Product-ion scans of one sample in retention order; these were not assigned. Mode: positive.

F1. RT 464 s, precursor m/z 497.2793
497.2804=100.0; 494.5682=27.6; 441.2168=19.3; 184.0725=12.7; 442.2245=8.0; 495.5699=7.2; 158.9637=5.0; 371.2592=3.8; 443.2174=3.5; 86.0980=3.4

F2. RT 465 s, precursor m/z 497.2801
497.2817=100.0; 494.5649=24.0; 441.2184=22.2; 184.0739=14.4; 371.2661=11.3; 495.5813=8.8; 264.2663=5.3; 442.2220=4.5; 158.9636=3.6; 380.7690=3.6

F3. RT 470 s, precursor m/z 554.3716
554.3730=100.0; 184.0741=14.0; 478.3267=4.5; 552.4014=3.4; 411.3501=3.3; 104.1073=2.9; 343.1881=2.9; 299.1950=2.7; 389.2415=2.3; 551.3573=2.1

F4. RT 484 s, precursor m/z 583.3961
583.3943=100.0; 558.0137=4.2; 117.0922=2.4; 389.2500=2.4; 184.0738=2.2; 519.2660=1.9; 505.3356=1.2

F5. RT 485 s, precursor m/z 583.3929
583.3951=100.0; 558.0194=2.8; 505.3332=1.4; 184.0722=1.3; 581.3709=1.2; 519.2572=1.1; 581.3224=1.1

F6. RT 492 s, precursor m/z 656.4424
656.4415=100.0; 653.4088=9.9; 654.4136=7.1; 184.0754=4.2

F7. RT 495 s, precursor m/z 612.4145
612.4145=100.0; 184.0712=5.0

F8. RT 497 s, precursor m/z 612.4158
612.4157=100.0; 184.0722=1.9; 117.0891=1.3; 283.2606=1.2; 447.2946=1.0

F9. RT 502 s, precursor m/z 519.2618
519.2615=100.0; 516.3946=30.0; 517.3989=10.8; 371.2622=3.9; 362.2587=3.2; 184.0724=2.5; 362.7778=2.1; 517.3058=2.0; 380.2620=2.0; 515.3947=1.7

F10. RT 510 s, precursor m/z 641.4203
639.3915=100.0; 638.4316=10.7; 559.4217=10.2; 556.3503=9.9; 184.0732=9.5; 639.3270=9.5; 371.2643=8.9; 447.2896=8.4; 311.2896=8.0; 621.0472=8.0

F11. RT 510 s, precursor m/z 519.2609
519.2607=100.0; 516.3959=22.7; 184.0734=8.2; 517.3970=8.1; 389.2551=5.6

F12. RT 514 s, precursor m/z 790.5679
184.0726=100.0; 731.4987=13.3; 790.5696=12.2; 185.0755=8.4; 146.9810=8.2; 732.5007=6.5; 788.5455=5.6; 603.5336=4.4; 733.5079=3.9; 607.5030=3.3

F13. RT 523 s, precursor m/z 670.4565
670.4553=100.0; 311.2947=2.6; 667.4512=2.3; 283.2633=2.2; 389.2509=1.8; 117.0898=1.8; 184.0715=1.6; 668.4286=1.1; 668.6257=1.0

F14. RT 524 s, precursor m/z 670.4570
670.4553=100.0; 184.0737=2.1; 283.2596=2.1; 389.2502=1.7; 311.2944=1.5; 505.3358=1.4; 667.4202=1.3; 447.2906=1.1; 621.4149=0.9; 175.1311=0.7

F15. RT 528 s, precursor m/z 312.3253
312.3239=100.0; 88.0765=13.3

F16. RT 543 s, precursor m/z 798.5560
184.0715=100.0; 621.4821=53.0; 146.9807=35.1; 745.4725=33.3; 599.4993=12.8; 613.4788=12.6; 796.5446=10.3; 737.4670=9.0; 86.0973=6.3; 795.0367=6.3

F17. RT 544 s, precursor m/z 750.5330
146.9803=100.0; 571.4675=62.1; 695.4607=56.6; 184.0711=42.0; 549.4852=39.0; 361.2721=14.8; 387.2858=12.1; 696.4568=12.0; 572.4694=11.0; 550.4902=10.7

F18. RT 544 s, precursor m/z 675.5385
184.0714=100.0; 185.0759=3.8; 86.0981=1.5; 673.5248=1.1

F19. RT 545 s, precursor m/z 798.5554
184.0713=100.0; 621.4819=25.6; 146.9804=20.3; 745.4730=15.5; 796.5387=8.5; 599.5013=6.9; 185.0735=6.1; 613.4762=5.8; 737.4658=4.8; 795.5303=4.5

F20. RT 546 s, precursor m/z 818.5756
184.0715=100.0; 146.9803=14.7; 761.4646=13.7; 635.4609=13.1; 759.4539=10.7; 637.4767=10.4; 818.5864=8.8; 185.0745=6.8; 804.5462=6.2; 816.5763=6.1

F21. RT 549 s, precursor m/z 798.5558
184.0713=100.0; 621.4814=32.7; 146.9805=25.1; 745.4713=19.8; 599.5004=8.0; 185.0750=7.8; 86.0965=6.5; 796.5461=6.3; 613.4740=5.3; 737.4672=4.9

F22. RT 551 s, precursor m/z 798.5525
184.0713=100.0; 621.4798=29.0; 146.9804=21.2; 745.4720=17.2; 599.4973=7.2; 798.5576=6.5; 185.0749=5.8; 796.5394=4.7; 86.0968=3.8; 613.4734=3.7

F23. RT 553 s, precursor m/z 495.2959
495.2964=100.0; 494.5623=67.0; 495.5643=23.9; 494.4796=2.6

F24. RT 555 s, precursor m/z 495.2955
495.2957=100.0; 242.2772=9.2

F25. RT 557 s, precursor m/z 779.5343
184.0710=100.0; 146.9802=20.3; 723.4868=10.7; 599.4960=9.0; 577.5149=5.7; 721.4727=4.8; 185.0748=4.2; 597.4809=4.1; 86.0970=3.2; 724.4925=3.2

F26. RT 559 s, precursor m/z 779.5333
184.0710=100.0; 146.9801=27.8; 723.4872=13.4; 599.4954=10.6; 721.4719=9.8; 597.4797=8.9; 577.5140=6.5; 185.0741=4.5; 575.4987=4.4; 722.4766=4.2

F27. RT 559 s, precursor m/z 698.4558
184.0711=100.0; 698.4559=23.5; 337.2717=4.0; 311.2927=3.4; 185.0748=3.4; 86.0969=1.9; 695.4308=1.8; 514.4560=1.2

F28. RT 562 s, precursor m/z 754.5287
184.0706=100.0; 146.9799=16.9; 754.5300=8.2; 697.4682=5.4; 695.4551=5.3; 571.4645=5.1; 573.4791=4.0; 549.4825=3.6; 185.0733=3.4; 551.4963=3.2

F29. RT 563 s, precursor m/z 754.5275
184.0707=100.0; 146.9799=12.5; 754.5277=5.6; 697.4706=4.8; 695.4562=3.7; 571.4636=3.6; 573.4806=3.4; 185.0737=3.1; 551.4971=2.8; 549.4816=2.4

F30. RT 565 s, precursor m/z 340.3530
340.3526=100.0; 88.0768=11.3; 338.3381=1.5

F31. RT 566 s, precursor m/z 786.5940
184.0704=100.0; 783.5611=18.1; 146.9796=14.9; 724.4877=9.3; 185.0736=8.8; 600.4977=7.7; 784.5659=7.0; 578.5161=5.2; 786.5898=4.4; 599.4946=3.7

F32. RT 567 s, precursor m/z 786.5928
184.0706=100.0; 146.9799=16.7; 783.5621=16.4; 724.4883=8.5; 185.0745=8.4; 784.5677=6.9; 600.4976=6.9; 786.5931=4.9; 578.5148=4.3; 599.4940=3.6

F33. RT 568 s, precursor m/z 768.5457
627.5275=100.0; 184.0706=62.5; 628.5316=49.6; 341.3009=30.3; 629.5321=12.0; 146.9798=11.9; 342.3035=6.9; 203.1761=6.8; 330.2752=6.8; 709.5054=5.6

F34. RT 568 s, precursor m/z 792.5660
184.0706=100.0; 649.5101=29.9; 164.0059=28.3; 790.5278=24.5; 146.9799=15.6; 747.4834=13.7; 651.5230=13.3; 650.5146=11.6; 627.5298=9.0; 605.5453=8.6

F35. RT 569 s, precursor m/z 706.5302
184.0702=100.0; 703.1257=16.9; 703.4614=14.8; 703.7979=9.0; 185.0733=6.7; 702.7887=5.8; 706.5311=4.9; 704.1249=2.5; 86.0981=2.2; 124.9984=2.1

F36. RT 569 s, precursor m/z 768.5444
627.5276=100.0; 184.0704=47.0; 628.5311=45.2; 341.3004=35.8; 629.5349=10.1; 342.3033=7.7; 330.2754=6.5; 146.9792=6.2; 203.1757=5.9; 709.5068=4.1

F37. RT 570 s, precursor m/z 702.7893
184.0707=100.0; 702.7894=18.5; 185.0751=5.1; 86.0956=1.6; 563.5287=1.4; 337.2699=1.4; 124.9969=1.2; 339.2837=1.1; 562.5245=1.1

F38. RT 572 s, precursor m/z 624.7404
622.0206=100.0; 623.0239=17.1; 539.9987=10.7; 477.9829=3.5; 558.0081=3.3; 393.9640=2.3; 624.7373=2.2; 475.9870=1.9; 455.9790=1.7; 541.0011=1.4

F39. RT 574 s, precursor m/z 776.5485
146.9795=100.0; 721.4677=78.9; 597.4771=72.1; 575.4957=37.7; 184.0698=31.0; 385.2675=21.6; 722.4720=20.1; 598.4808=18.8; 86.0968=10.6; 576.4999=10.1

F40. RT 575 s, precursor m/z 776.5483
146.9795=100.0; 721.4688=81.2; 597.4772=73.5; 575.4956=39.1; 184.0699=34.0; 385.2674=23.0; 598.4816=20.9; 722.4728=20.0; 576.4985=10.5; 86.0968=8.9

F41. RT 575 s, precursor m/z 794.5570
184.0701=100.0; 164.0055=19.1; 650.5114=18.6; 791.5284=17.4; 146.9793=13.0; 651.5190=10.2; 120.9654=9.8; 792.5782=9.8; 748.4892=8.7; 649.5089=8.7

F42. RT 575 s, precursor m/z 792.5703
184.0701=100.0; 649.5078=57.8; 164.0059=49.9; 790.5258=48.2; 747.4846=36.1; 650.5135=30.2; 146.9793=25.2; 120.9649=19.6; 627.5272=18.7; 748.4908=17.1

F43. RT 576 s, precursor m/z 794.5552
184.0700=100.0; 650.5110=20.6; 791.5294=17.9; 146.9800=17.3; 164.0052=16.4; 748.4868=11.2; 653.5414=10.8; 651.5213=10.7; 792.5775=9.2; 120.9642=8.9

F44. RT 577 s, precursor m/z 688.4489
184.0702=100.0; 688.4485=56.2; 185.0753=9.0; 250.2493=3.9; 686.4211=2.4; 685.4255=2.1; 124.9991=1.9

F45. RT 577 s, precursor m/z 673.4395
673.4378=100.0; 671.4783=20.7; 670.4684=15.4; 335.2125=5.3

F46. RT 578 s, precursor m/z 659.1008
659.0975=100.0; 658.7648=82.5; 659.4327=62.3; 658.4075=3.5

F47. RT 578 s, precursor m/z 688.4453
184.0700=100.0; 688.4490=35.6; 124.9961=3.4; 685.4361=3.3; 185.0722=3.0; 86.0970=2.6; 447.2859=2.0; 331.2124=1.9; 440.2648=1.8; 686.4238=1.8

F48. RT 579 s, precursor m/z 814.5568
184.0698=100.0; 812.5065=12.2; 755.4880=10.0; 814.5583=9.0; 146.9788=8.2; 185.0731=6.8; 756.4903=6.3; 812.6000=4.7; 811.5850=4.3; 207.9931=3.3

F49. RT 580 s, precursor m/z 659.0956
659.0987=100.0; 657.4737=4.6

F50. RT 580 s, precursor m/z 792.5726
184.0701=100.0; 649.5078=43.6; 790.5241=42.7; 164.0056=35.0; 146.9796=22.9; 747.4855=22.8; 650.5107=21.5; 653.5408=16.5; 120.9638=14.6; 627.5256=11.9

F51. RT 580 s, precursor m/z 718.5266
577.5121=100.0; 184.0698=59.3; 578.5151=43.6; 579.5144=8.0; 715.5097=7.2; 239.2336=6.4; 718.5331=5.3; 265.2495=5.2; 339.2859=5.0; 109.0999=3.8

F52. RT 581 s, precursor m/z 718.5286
577.5111=100.0; 578.5119=45.3; 184.0693=41.0; 579.5196=8.7; 239.2343=5.5; 339.2844=5.1; 265.2507=3.6; 715.4924=3.2; 308.2882=3.2; 716.5027=3.1

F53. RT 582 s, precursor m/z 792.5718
184.0699=100.0; 790.5254=37.9; 649.5079=37.9; 164.0055=33.8; 146.9793=28.9; 650.5114=21.5; 747.4841=21.4; 120.9641=14.5; 653.5400=12.6; 627.5254=10.8

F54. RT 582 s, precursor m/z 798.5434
184.0697=100.0; 146.9787=19.1; 737.4641=16.2; 613.4698=15.3; 796.5327=12.0; 798.5341=10.7; 755.4869=8.7; 654.5440=8.1; 739.4695=7.0; 185.0726=6.8

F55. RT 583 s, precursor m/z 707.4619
184.0696=100.0; 707.4597=54.9; 528.4664=8.2; 311.2897=6.8; 185.0737=5.9; 652.4535=5.4; 124.9980=2.9; 186.0726=2.9; 688.1285=2.8; 705.5228=2.8

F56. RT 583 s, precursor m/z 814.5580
184.0699=100.0; 755.4899=11.1; 812.5090=11.0; 146.9801=8.2; 814.5578=8.1; 185.0734=5.2; 812.5972=4.4; 811.5804=3.9; 756.4990=3.7; 631.4971=3.0

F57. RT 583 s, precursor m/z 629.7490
629.7471=100.0; 627.9246=8.2; 628.1524=7.8

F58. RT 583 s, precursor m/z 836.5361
184.0697=100.0; 651.5251=88.0; 652.5274=45.9; 146.9799=43.3; 834.5853=28.7; 775.5094=21.9; 650.5115=16.7; 833.5754=13.8; 649.5067=13.3; 781.5034=11.0

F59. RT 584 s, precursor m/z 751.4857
146.9796=100.0; 389.2988=66.7; 184.0697=61.9; 571.4599=36.6; 695.4534=34.0; 697.4661=31.4; 573.4766=27.4; 549.4783=25.9; 751.4858=22.0; 390.3026=20.3

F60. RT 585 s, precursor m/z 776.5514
146.9795=100.0; 721.4696=87.9; 597.4778=86.5; 575.4951=42.1; 184.0699=41.7; 722.4728=24.7; 598.4803=20.7; 385.2689=16.7; 86.0964=12.9; 576.4975=10.0

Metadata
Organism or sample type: Mus musculus
Instrument: impact
Preparation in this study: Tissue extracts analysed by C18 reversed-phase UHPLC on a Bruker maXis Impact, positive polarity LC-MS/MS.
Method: C18 RP-UHPLC positive maXis Impact
Treatment: GBS colonization
Material: uterus
Accession: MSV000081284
